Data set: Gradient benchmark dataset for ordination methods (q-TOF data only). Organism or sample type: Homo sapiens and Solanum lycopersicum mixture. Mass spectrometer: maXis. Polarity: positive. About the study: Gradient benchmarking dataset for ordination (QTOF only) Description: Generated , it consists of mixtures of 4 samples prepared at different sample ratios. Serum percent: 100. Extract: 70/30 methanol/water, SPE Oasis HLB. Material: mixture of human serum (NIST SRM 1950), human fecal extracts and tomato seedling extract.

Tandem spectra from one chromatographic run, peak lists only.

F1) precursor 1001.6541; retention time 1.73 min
84.046 5
84.077 4
91.056 6
101.069 10
119.049 4
129.102 3
133.060 9
136.076 100
137.079 13
147.045 3
181.102 4
219.136 8
223.110 5
226.122 7
227.118 4
244.092 9
325.185 3
444.253 4
572.350 3
622.026 6
994.392 4
996.183 4

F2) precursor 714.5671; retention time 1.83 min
110.071 100
141.103 11
186.125 25
195.073 8
209.105 9
213.092 10
216.095 7
217.132 8
225.099 18
262.130 12
263.139 61
264.139 15
280.152 7
310.142 14
311.142 8
322.154 16
334.154 8
350.146 9
364.183 8
400.211 8
415.215 11
492.226 8

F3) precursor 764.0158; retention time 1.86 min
84.081 18
110.071 51
120.080 29
126.057 25
129.102 71
136.075 19
138.055 50
144.067 37
167.035 36
186.080 47
197.046 36
204.088 24
214.074 19
226.154 36
242.150 17
256.083 18
257.163 18
274.094 100
292.106 18
299.145 17
352.161 31
353.173 17

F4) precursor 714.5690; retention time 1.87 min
110.071 100
111.076 9
127.085 9
131.081 10
155.082 18
169.097 28
186.123 53
213.086 16
219.127 12
225.100 17
263.137 81
264.139 12
265.132 9
310.143 12
311.143 10
333.170 16
350.153 14
351.178 13
372.168 13
400.198 19
464.208 10
492.223 11

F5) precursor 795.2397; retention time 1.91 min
110.070 62
213.091 14
235.116 8
263.140 100
264.143 19
301.123 8
310.146 35
311.136 12
322.150 10
350.145 15
372.167 11
381.201 10
421.185 19
446.210 9
464.215 12
492.213 11
540.011 14
602.020 13
655.283 10
711.915 14
729.932 21
792.314 12

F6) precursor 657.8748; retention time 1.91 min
110.071 44
127.085 18
129.103 19
155.081 27
157.096 13
197.164 17
201.122 11
213.087 46
227.115 12
235.121 11
252.137 14
263.138 100
270.184 11
310.143 30
312.154 15
331.178 11
409.206 11
438.227 11
492.221 18
602.019 12
629.338 18
655.276 14

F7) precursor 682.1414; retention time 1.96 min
110.072 40
127.085 18
155.081 68
156.086 17
209.104 13
213.089 20
226.159 21
252.138 10
254.150 43
263.139 100
264.141 13
310.139 38
311.149 10
350.155 14
352.120 11
367.234 10
372.174 12
418.212 11
421.183 10
464.217 29
492.225 22
655.288 14

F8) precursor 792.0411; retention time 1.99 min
110.071 46
155.082 9
209.104 6
263.139 100
264.144 15
283.140 7
310.142 16
311.139 13
400.197 7
421.186 6
421.707 6
422.205 5
443.202 8
464.218 14
492.219 9
527.742 15
528.247 7
577.275 14
577.781 7
615.789 7
655.278 7
705.336 6

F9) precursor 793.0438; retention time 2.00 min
110.071 50
155.082 9
213.087 7
263.140 100
264.142 15
310.141 15
311.137 13
350.146 8
400.201 7
421.183 8
421.703 10
443.202 8
464.215 12
492.223 11
527.741 16
528.242 11
577.276 14
577.776 9
615.794 9
655.285 10
780.077 8
780.411 9

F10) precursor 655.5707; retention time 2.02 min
104.052 17
110.070 53
120.080 32
155.080 23
185.092 18
213.088 52
235.120 18
245.132 16
246.089 22
262.124 17
263.141 100
301.131 17
310.136 17
350.148 21
352.124 17
367.161 16
382.187 17
421.177 20
443.203 15
464.217 20
465.231 18
492.220 21

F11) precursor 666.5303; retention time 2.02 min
101.074 4
110.069 15
155.085 5
183.075 7
185.081 5
209.079 6
213.091 5
250.190 4
263.140 22
311.141 12
340.181 4
350.145 4
351.163 6
402.180 5
415.221 5
439.191 6
446.217 5
540.010 7
558.009 5
602.015 8
622.029 100
623.047 9

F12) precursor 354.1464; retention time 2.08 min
151.113 1
183.025 4
187.021 3
209.029 5
210.038 100
211.040 19
212.034 5
221.108 42
222.112 7
224.062 2
227.073 2
241.069 2
247.126 6
247.931 2
248.126 3
253.080 82
254.082 15
255.078 6
279.095 23
280.097 7
281.097 2
308.120 2

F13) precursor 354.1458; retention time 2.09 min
183.026 1
187.023 1
209.031 8
210.037 100
211.040 16
212.034 4
219.092 1
221.108 50
222.110 8
227.065 2
228.048 1
247.125 9
248.130 2
251.066 1
253.080 74
254.084 13
255.083 3
279.096 18
280.099 2

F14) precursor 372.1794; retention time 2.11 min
100.971 2
118.978 2
133.077 2
135.038 2
148.050 56
148.086 15
149.053 5
149.089 3
165.942 2
176.083 100
177.086 6
209.081 2
237.113 2
247.939 4
265.938 2
270.967 2
271.933 2
285.070 2
285.946 2
313.958 3
331.950 2
353.961 2

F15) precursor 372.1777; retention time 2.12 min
133.076 4
136.050 1
148.051 46
148.087 13
149.055 4
166.043 1
176.082 100
177.084 6
178.085 2
209.081 1
237.117 2
247.935 2
271.938 2
311.951 1
313.944 3
331.959 1
355.959 2

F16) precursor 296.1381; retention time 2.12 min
183.028 2
187.023 2
202.102 1
209.028 12
210.037 100
211.041 18
212.038 4
221.107 26
222.109 4
227.065 5
228.045 2
247.123 6
253.079 22
254.082 4
255.082 2
279.090 5
280.105 1

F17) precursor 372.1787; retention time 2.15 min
133.075 3
148.050 54
148.087 13
149.053 3
149.091 1
176.082 100
177.085 7
209.085 1
237.115 2

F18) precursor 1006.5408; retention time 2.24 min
110.072 17
155.082 32
252.134 10
263.139 100
264.142 16
310.146 10
367.233 35
395.229 46
400.198 16
409.209 13
418.209 14
464.217 24
563.282 25
564.282 12
677.824 10
678.320 11
731.843 12
732.343 15
792.335 10
808.874 26
809.374 23
809.877 12

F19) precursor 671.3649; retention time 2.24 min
110.072 65
127.084 15
155.081 41
197.127 22
213.087 33
225.126 47
235.121 12
252.133 20
263.140 100
264.144 19
282.146 12
310.145 16
312.154 12
367.233 13
372.167 12
382.185 19
418.216 16
464.207 15
466.243 13
602.028 19
621.294 12
655.286 13

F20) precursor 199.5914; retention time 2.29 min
108.003 6
109.009 6
113.105 29
114.109 6
115.053 6
139.055 54
140.047 5
141.062 6
156.959 5
166.069 6
174.987 8
175.033 6
177.060 38
178.064 21
179.061 9
183.025 100
184.029 30
185.021 11
187.022 12
196.078 25
197.082 8
198.038 12

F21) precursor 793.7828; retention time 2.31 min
101.070 18
169.133 15
183.149 33
185.055 17
185.095 27
197.130 18
203.068 15
211.142 44
213.089 100
214.087 19
231.064 14
284.126 30
298.178 20
339.202 42
399.150 13
443.144 14
514.187 23
515.182 14
709.925 11
711.923 14
729.932 16
763.924 13

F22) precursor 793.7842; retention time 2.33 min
101.068 11
169.093 8
183.152 17
185.053 8
185.092 18
211.146 22
212.151 11
213.087 100
214.087 10
228.172 9
230.115 10
231.066 14
284.125 27
285.129 10
298.181 13
339.201 39
340.200 7
443.143 20
514.175 20
763.918 15
764.423 11
764.928 7

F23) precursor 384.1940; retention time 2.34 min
132.103 2
158.117 6
209.030 1
210.038 19
211.041 2
221.108 38
222.110 4
247.122 8
248.130 1
253.080 100
254.083 17
255.078 4
279.095 29
280.097 4

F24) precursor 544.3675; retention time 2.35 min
93.045 6
109.065 5
110.070 50
147.120 9
149.105 4
156.077 100
157.080 6
253.199 5
271.204 18
283.201 8
296.198 5
307.241 5
311.143 4
329.209 12
331.229 6
332.233 7
347.226 16
348.224 6
480.316 7
498.340 9
526.332 28
527.336 6

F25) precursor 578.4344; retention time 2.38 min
95.081 5
109.098 6
114.090 7
121.101 10
126.126 11
131.088 6
145.106 6
147.113 8
159.114 10
161.133 27
255.213 100
256.211 13
273.224 12
321.212 7
337.210 12
339.218 11
381.313 5
435.278 13
560.399 37
561.392 11
562.414 11

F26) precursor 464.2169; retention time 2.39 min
112.077 2
115.054 1
137.059 12
141.018 1
143.052 1
153.961 2
160.047 1
161.060 3
171.044 5
175.073 4
188.044 1
203.071 100
204.074 10
205.084 4
227.066 2
239.156 1
288.160 80
289.118 2
289.165 14
290.138 2
290.172 4
337.197 1

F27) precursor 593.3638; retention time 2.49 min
180.101 3
257.137 3
271.144 2
285.155 4
301.155 2
325.158 3
331.216 3
335.169 3
343.164 94
344.173 100
345.176 17
346.175 2
466.234 7
467.232 8
468.250 22
469.253 16
470.257 4

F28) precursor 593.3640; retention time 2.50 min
164.068 2
271.144 3
285.157 2
343.166 81
344.090 1
344.172 100
345.177 21
346.173 2
396.231 2
466.193 1
466.237 3
468.249 14
469.254 11
470.258 6
591.305 4

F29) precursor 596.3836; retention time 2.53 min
122.099 2
126.091 4
166.090 6
167.089 2
178.085 2
180.100 4
271.132 2
303.169 3
327.169 2
343.162 12
344.172 19
345.180 79
346.183 22
393.977 2
468.252 4
469.254 3
470.150 2
470.265 100
471.271 42
472.268 5
473.284 2
593.351 2

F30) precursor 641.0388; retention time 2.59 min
311.010 7
337.201 7
338.218 6
350.999 5
371.973 5
455.988 7
479.998 7
518.004 8
538.014 10
540.005 10
582.006 11
602.024 100
603.027 13

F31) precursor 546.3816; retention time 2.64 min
110.071 27
111.073 2
156.077 100
157.079 7
227.142 2
295.207 2
319.242 6
337.253 16
338.255 4
355.264 2
446.318 6
464.328 2
474.312 2
492.322 44
493.326 14
494.328 3
510.333 44
511.337 16
512.340 2
528.344 32
529.346 12
530.350 2

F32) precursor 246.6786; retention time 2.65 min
91.053 6
93.046 12
105.070 12
107.086 6
110.071 100
111.078 6
117.067 6
119.086 7
129.070 11
131.084 7
142.081 6
143.086 15
144.094 9
145.101 8
147.118 6
156.075 16
157.080 7
157.100 16
171.117 10
172.126 8
185.134 11
239.178 16

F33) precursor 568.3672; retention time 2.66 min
104.109 13
156.074 14
178.059 52
207.060 16
257.880 15
284.160 13
346.009 13
413.267 25
431.274 100
432.287 20
506.328 25
546.343 16
550.326 17

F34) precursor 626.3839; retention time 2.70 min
289.943 2
331.955 3
333.960 2
393.969 2
394.971 2
414.306 3
414.983 2
415.965 1
416.974 2
455.991 2
456.990 2
476.996 4
477.995 4
478.990 5
479.995 2
540.007 4
541.008 12
542.012 6
559.025 4
622.028 5
623.032 100
624.034 35

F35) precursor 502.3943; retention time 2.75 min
112.087 74
161.131 11
177.131 18
211.082 9
214.951 11
223.092 20
319.240 13
319.268 10
430.316 16
448.329 66
449.333 29
450.342 12
466.283 15
466.347 100
467.344 29
484.352 92
485.359 14

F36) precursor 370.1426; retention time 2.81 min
196.079 8
210.038 100
211.042 19
221.108 46
222.113 8
226.056 7
227.066 25
228.046 7
243.938 6
247.124 13
247.935 17
251.062 5
253.079 12
271.933 8
279.099 13
290.927 6
294.105 9
295.100 6
313.955 11
322.158 17
353.952 7
355.955 7

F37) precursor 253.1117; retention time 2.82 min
104.048 21
105.054 11
182.098 100
183.098 13

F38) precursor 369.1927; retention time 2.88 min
105.070 11
131.085 11
133.100 23
143.086 17
145.099 24
146.103 9
147.114 8
157.102 32
159.117 26
173.136 8
182.108 11
183.115 20
185.132 13
197.133 94
198.136 12
199.149 12
211.150 21
213.165 100
214.165 13
225.169 12
253.196 69
254.197 8

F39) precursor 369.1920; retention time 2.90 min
117.072 11
133.102 30
143.086 12
145.100 31
147.115 16
155.083 16
157.102 32
159.116 21
169.105 10
171.117 27
183.117 28
185.134 18
187.151 10
197.132 100
198.140 17
211.144 16
213.162 75
214.169 15
225.163 12
253.197 59
254.197 17
271.209 11

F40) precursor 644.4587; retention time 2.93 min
110.072 13
156.077 96
157.083 19
208.147 23
209.134 12
254.152 100
255.152 20
319.246 15
337.258 25
492.325 52
493.325 12
494.328 12
510.333 32
528.345 20
546.348 23
602.032 35
608.395 19
609.398 21
626.417 97
627.419 43
628.422 10
637.981 10

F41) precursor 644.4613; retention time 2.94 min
110.071 24
156.076 100
208.143 9
213.168 11
254.152 94
319.241 7
337.250 11
446.317 8
492.325 36
493.323 16
510.332 27
511.335 10
528.346 21
546.362 10
547.345 10
590.406 7
602.026 17
608.409 33
609.407 9
626.418 77
627.418 22
628.434 11

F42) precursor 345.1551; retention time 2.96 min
165.070 24
166.078 60
167.081 7
183.079 2
193.076 4
201.047 100
202.050 14
203.044 26
204.047 1

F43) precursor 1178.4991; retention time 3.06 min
110.069 13
120.080 14
121.028 17
126.054 26
129.102 22
136.075 13
144.067 26
161.091 13
167.036 12
168.066 19
186.076 48
189.087 12
197.045 15
204.086 63
217.084 41
274.093 100
284.129 10
288.118 17
292.103 47
366.140 12
657.230 11
1097.597 12

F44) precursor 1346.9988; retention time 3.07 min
120.078 10
126.056 19
129.101 18
138.056 19
144.065 41
167.035 8
168.067 20
186.076 50
189.090 15
197.047 15
204.086 59
215.054 8
217.082 20
256.085 8
274.091 100
275.096 15
284.124 10
288.121 8
292.102 28
366.141 28
1097.606 10
1211.985 8

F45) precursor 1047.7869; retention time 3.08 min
121.029 8
126.055 31
138.055 33
144.066 15
161.098 11
167.031 13
168.066 15
171.075 8
186.077 53
189.088 30
190.091 9
197.044 25
204.086 54
215.056 11
217.081 47
256.084 9
274.093 100
275.098 23
288.121 19
292.106 45
316.114 8
366.135 8

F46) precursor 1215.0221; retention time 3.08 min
86.097 7
120.082 7
126.054 8
129.101 7
136.074 10
138.055 12
144.062 10
167.032 11
168.068 10
186.075 25
189.086 11
197.043 9
204.087 51
215.055 9
217.084 23
256.079 9
274.093 100
275.095 14
288.118 11
292.104 36
293.105 9
366.144 8

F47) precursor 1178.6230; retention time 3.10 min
126.055 14
129.102 8
138.055 13
144.064 11
167.036 11
168.066 11
186.077 38
189.087 14
197.046 15
204.087 51
205.090 6
215.056 7
217.081 22
256.084 10
274.092 100
275.095 12
288.122 11
292.104 38
316.113 6
366.140 10
417.163 6
1097.593 8

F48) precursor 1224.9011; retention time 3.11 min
121.028 8
126.052 12
138.054 24
144.064 15
168.064 13
179.033 8
186.077 37
189.087 17
197.041 12
197.069 7
204.088 65
215.055 8
217.085 38
256.079 7
274.093 100
275.092 7
288.121 9
292.101 32
316.119 8
366.142 16
1221.984 37
1222.988 10

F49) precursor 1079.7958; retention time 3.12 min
120.082 8
121.028 9
126.055 17
138.055 12
144.066 14
167.035 13
168.066 10
179.033 8
186.075 24
189.088 18
196.059 7
197.045 19
204.087 33
214.072 8
215.057 7
217.080 30
256.079 11
274.092 100
275.097 17
288.120 9
292.104 39
417.163 7

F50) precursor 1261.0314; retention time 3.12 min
121.026 8
126.056 21
129.106 10
136.077 8
138.054 8
167.038 6
168.065 7
186.076 22
189.090 8
197.045 15
204.088 30
217.086 28
226.119 7
231.092 6
232.082 7
274.093 100
275.096 8
288.117 6
292.105 20
366.143 11
417.153 7
1097.596 6

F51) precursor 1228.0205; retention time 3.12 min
120.081 12
126.054 22
129.098 14
136.077 15
138.055 23
144.067 21
161.092 11
167.034 20
168.067 11
186.076 50
189.088 28
197.041 10
201.087 17
204.085 74
217.082 38
232.082 12
256.082 11
274.094 100
275.095 20
284.125 11
288.121 15
292.104 56

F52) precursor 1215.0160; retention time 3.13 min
126.055 11
138.054 7
144.065 8
161.092 5
167.034 16
179.032 8
186.076 20
189.087 8
196.060 4
197.045 12
201.087 5
204.087 31
217.082 17
256.084 9
274.093 100
275.095 11
288.120 7
292.104 30
293.106 5
316.115 5
366.137 4
495.177 5

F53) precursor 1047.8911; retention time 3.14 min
126.056 22
129.102 8
138.055 26
144.065 23
161.092 10
167.034 16
168.064 9
179.034 8
186.076 35
189.087 32
196.060 7
197.045 12
201.086 6
204.086 46
215.051 6
217.083 47
256.083 11
274.093 100
275.096 9
288.120 13
292.102 23
316.114 10

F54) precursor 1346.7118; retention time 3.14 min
126.055 16
129.102 5
138.055 16
144.066 16
161.092 6
167.034 8
168.064 7
186.076 35
189.090 9
197.043 10
204.087 60
205.090 7
217.081 20
256.080 8
274.093 100
275.094 10
288.119 11
292.105 35
293.100 5
366.138 11
657.234 5
1097.591 7

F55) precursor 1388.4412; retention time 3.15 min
126.054 10
138.057 10
144.063 7
167.033 11
168.064 6
186.076 27
189.085 6
197.044 9
204.086 29
205.089 4
214.071 5
215.051 5
217.081 11
232.083 5
256.079 5
274.093 100
275.096 11
276.096 4
288.120 4
292.103 36
366.141 6
495.179 6

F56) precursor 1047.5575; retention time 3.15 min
121.027 9
126.053 19
138.053 16
144.064 22
161.092 14
167.034 11
168.066 11
179.032 10
186.075 44
187.076 11
189.087 28
197.043 15
204.086 47
217.082 47
218.085 7
232.078 8
256.085 10
274.091 100
275.096 13
288.118 23
292.100 28
316.114 12

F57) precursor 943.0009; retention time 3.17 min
120.081 11
126.053 33
138.054 22
144.064 23
161.091 20
167.033 10
168.064 12
186.074 43
189.085 37
197.046 19
201.086 15
204.086 36
214.069 11
217.080 52
232.079 9
256.083 12
274.090 100
275.097 14
288.118 18
292.102 26
316.114 11
417.152 9

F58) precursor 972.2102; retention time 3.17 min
121.029 10
126.052 17
138.053 13
144.063 11
159.091 8
161.091 12
167.033 17
171.073 8
179.033 10
186.077 20
189.086 26
196.060 10
197.043 20
204.086 21
214.070 10
215.053 8
217.080 40
256.080 10
274.090 100
275.094 12
292.102 25
316.113 11

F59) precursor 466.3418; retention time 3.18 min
157.099 13
158.079 33
159.114 20
171.113 17
199.146 27
209.131 63
211.145 29
213.160 44
225.164 26
227.142 56
227.176 20
229.155 14
237.161 15
241.191 17
243.172 14
295.238 14
319.239 66
320.245 13
337.251 100
338.254 30
412.281 98
413.283 38

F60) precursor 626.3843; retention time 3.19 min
158.079 3
211.149 3
215.178 5
229.156 2
304.191 2
321.253 6
339.263 18
340.270 4
393.966 3
394.974 3
414.295 50
415.298 17
415.971 2
432.306 8
478.988 5
540.001 3
541.003 12
542.005 4
559.015 3
622.029 3
623.024 100
624.026 38

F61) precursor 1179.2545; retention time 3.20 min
126.054 11
138.054 11
144.065 17
161.092 7
167.033 10
168.065 11
179.033 7
186.075 43
189.086 20
197.044 8
204.086 54
214.068 8
215.055 7
217.081 31
256.082 12
274.091 100
275.095 12
288.119 11
292.103 39
316.115 7
366.137 9
1097.580 7

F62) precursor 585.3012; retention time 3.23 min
225.101 7
227.120 8
241.131 4
267.114 14
268.117 5
282.113 13
285.123 61
286.130 17
287.140 32
288.143 7
297.123 4
299.139 100
300.144 19
301.155 12
412.181 4
435.195 4
490.220 4
508.218 4
550.234 5
558.012 5
568.244 35
569.243 13

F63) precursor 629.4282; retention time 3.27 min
109.102 5
135.117 7
145.098 11
159.120 10
201.163 7
213.164 6
215.177 11
242.198 6
253.193 6
254.192 5
255.212 11
327.272 6
363.304 16
381.315 95
382.317 25
399.285 7
399.325 100
400.329 24
401.340 6
417.334 26
418.340 18
575.358 6
